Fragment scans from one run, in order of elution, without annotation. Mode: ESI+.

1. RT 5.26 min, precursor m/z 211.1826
strong (>30%): 211.1831
medium (5-30%): 86.1111 183.1827
weak (<5%): 84.0907 84.9750 87.1146 98.0794 113.1376 115.9903 126.0876 138.1494 154.0971 155.1795 195.1571

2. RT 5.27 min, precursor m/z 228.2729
strong (>30%): 228.2723
medium (5-30%): 86.1137 100.0940 112.0993 133.9773 153.9835 181.1304 182.0994 199.2208 203.8673 215.1140
weak (<5%): 135.0012 182.1379 211.1842

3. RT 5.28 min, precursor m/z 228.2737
strong (>30%): 181.1315 228.2760
medium (5-30%): 83.0993 88.0912 90.9868 98.0067 102.1079 111.0246 175.1337 198.1726 211.1464 213.0022
weak (<5%): 128.1133 173.0484

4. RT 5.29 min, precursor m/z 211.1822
strong (>30%): 211.1808
medium (5-30%): 86.1116 87.1116 98.0775 114.1114 140.1681 151.1194 183.1857
weak (<5%): 88.1167 137.0824 149.0410 154.1003 155.1694 193.1147

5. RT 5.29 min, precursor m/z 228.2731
strong (>30%): 181.1289 228.2740
medium (5-30%): 86.1133 110.9967 113.0129 114.1187 133.1225 140.0067 154.1863 177.0063 182.1346 182.1655 211.1776 212.1101

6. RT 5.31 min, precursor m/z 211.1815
strong (>30%): 211.1818
medium (5-30%): 86.1095 98.0759 114.1113 131.9501 154.0958 183.1794 184.1833
weak (<5%): 99.0777 115.1083 129.9978 139.1563 140.1692 153.0941

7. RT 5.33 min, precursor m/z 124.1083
strong (>30%): 124.1080
medium (5-30%): 83.0752 99.9641 109.9613 117.9795

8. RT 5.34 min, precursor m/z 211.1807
strong (>30%): 211.1798
medium (5-30%): 86.1114 153.0944 171.9981
weak (<5%): 84.0973 87.1147 108.0717 112.9261 134.9671 150.1227 155.1827 169.0860 183.1777 183.1983

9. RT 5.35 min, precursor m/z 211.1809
strong (>30%): 211.1800
medium (5-30%): 86.1124 138.1501 183.1791
weak (<5%): 98.0701 129.9565 136.1403 140.1637 155.1841 163.0928 185.1815 186.9508 195.1495 197.1616

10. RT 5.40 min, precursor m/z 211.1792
strong (>30%): 211.1789
medium (5-30%): 86.1100 98.0757 114.1090 138.1483 154.0989 183.1795
weak (<5%): 87.1124 96.0954 155.1707 168.1654 189.1138 193.0801 193.9919

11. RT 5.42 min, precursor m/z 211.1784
strong (>30%): 211.1801
medium (5-30%): 86.1099 110.0761 138.1493 155.1862 183.1803
weak (<5%): 81.0848 98.0694 107.0680 122.1148 130.1270 155.1059 167.1830 178.1407

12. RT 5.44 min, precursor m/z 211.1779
strong (>30%): 86.1096 211.1773
medium (5-30%): 87.1061 95.9873 98.0740 138.1494 154.1018 155.1156 168.1000 169.1373 183.1735
weak (<5%): 114.1083 167.1346 168.1700

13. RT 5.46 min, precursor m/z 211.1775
strong (>30%): 211.1775
medium (5-30%): 86.1096 114.1092 138.1536 154.0984 178.1380 183.1763
weak (<5%): 125.0894 135.1364 137.1282 168.1823 184.1826 186.1627 204.1277

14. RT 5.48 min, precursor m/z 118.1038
strong (>30%): 118.1040
medium (5-30%): 94.5277 100.0908

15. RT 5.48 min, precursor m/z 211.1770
strong (>30%): 211.1765
medium (5-30%): 86.1101 98.0726 154.0982
weak (<5%): 87.1131 88.9691 97.0802 101.9627 114.0904 114.1079 141.0212 165.1591 178.0894 179.0022

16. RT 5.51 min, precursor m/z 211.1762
strong (>30%): 211.1759
medium (5-30%): 86.1080 98.0747
weak (<5%): 109.0881 114.1106 136.0664 138.1522 154.0946 155.0974 170.0416 183.1329 183.1575 183.1770 187.1453

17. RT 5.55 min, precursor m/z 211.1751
strong (>30%): 211.1762
medium (5-30%): 86.1091 98.0745 154.0935 183.1823
weak (<5%): 87.1129 100.0932 110.0848 124.0994 138.1468 147.0233 155.1809 160.1180 184.1687

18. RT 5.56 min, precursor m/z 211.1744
strong (>30%): 211.1748
medium (5-30%): 86.1093 98.0742 183.1739
weak (<5%): 85.0503 88.9639 101.0866 114.1014 126.1081 131.0171 139.1543 155.1745 169.0898 175.0987

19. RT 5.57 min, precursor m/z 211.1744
strong (>30%): 211.1751
medium (5-30%): 86.1081 98.0747 114.1081 138.1493 154.0933 183.1751
weak (<5%): 125.0892 129.9987 155.0824 161.9709 167.1826 184.1801 188.0666

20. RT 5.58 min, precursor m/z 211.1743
strong (>30%): 86.1086 211.1739
medium (5-30%): 98.0698 114.1086 183.1737
weak (<5%): 84.9754 110.0892 121.0754 121.1196 154.1025 155.1777 168.0844 196.1067 209.1600

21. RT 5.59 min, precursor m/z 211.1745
strong (>30%): 211.1741
medium (5-30%): 86.1079 98.0706
weak (<5%): 84.0544 97.1092 99.0804 114.1117 123.1510 127.1058 138.1479 140.1639 169.1512 183.1729 184.1783

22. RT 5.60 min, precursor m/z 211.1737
strong (>30%): 211.1738
medium (5-30%): 86.1087 98.0743 137.0882 183.1734
weak (<5%): 123.0741 132.0829 133.9813 154.0943 155.1799 163.9674 179.0911 193.0958 194.1452

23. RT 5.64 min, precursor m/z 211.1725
strong (>30%): 211.1727
medium (5-30%): 86.1075 98.0729 114.1068 143.0485 166.1483 183.1758
weak (<5%): 104.0589 130.9081 133.1017 137.0904 155.1333 155.1763 156.1793

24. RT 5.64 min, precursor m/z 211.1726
strong (>30%): 211.1714
medium (5-30%): 86.1070 98.0733 154.0945
weak (<5%): 98.9864 114.1044 125.9977 127.0947 127.1024 135.1349 138.1438 155.1752 179.1293 183.1665

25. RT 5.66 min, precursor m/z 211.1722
strong (>30%): 211.1715
medium (5-30%): 86.1076 114.1059 138.1470 154.0964 183.1601
weak (<5%): 98.0724 133.0839 148.1212 164.1629 167.1738 169.9987 181.0956

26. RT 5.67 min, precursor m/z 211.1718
strong (>30%): 211.1707
medium (5-30%): 86.1067 154.0948 183.1720
weak (<5%): 97.0918 98.0735 102.9805 114.0892 120.0866 149.0787 155.0919 155.1725 165.9781 196.1593

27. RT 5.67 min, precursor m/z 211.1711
strong (>30%): 211.1722
medium (5-30%): 86.1067 98.0744 183.1731
weak (<5%): 82.0754 87.1105 127.0995 138.1400 145.0223 154.0910 167.1447 178.1334 181.0507 196.1465

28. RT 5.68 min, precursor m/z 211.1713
strong (>30%): 211.1711
medium (5-30%): 86.1058 98.0729 183.1758
weak (<5%): 114.1047 138.1455 155.1768 165.1591 169.1550 183.0240

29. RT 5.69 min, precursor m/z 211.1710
strong (>30%): 211.1703
medium (5-30%): 86.1093 138.1448 154.0933 183.1754
weak (<5%): 83.9848 86.0738 86.0928 106.0815 151.0614 152.0268 168.1608 174.9223 199.0921

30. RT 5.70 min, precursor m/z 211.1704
strong (>30%): 211.1702
medium (5-30%): 86.1059 98.0677 138.1458 183.1729
weak (<5%): 114.1043 115.1095 126.0002 144.0145 154.0916 156.0971 164.0895 167.1782 203.9093

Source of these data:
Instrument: maXis
Method: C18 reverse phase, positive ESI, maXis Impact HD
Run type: blank
Data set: HMP cultures full set
Repository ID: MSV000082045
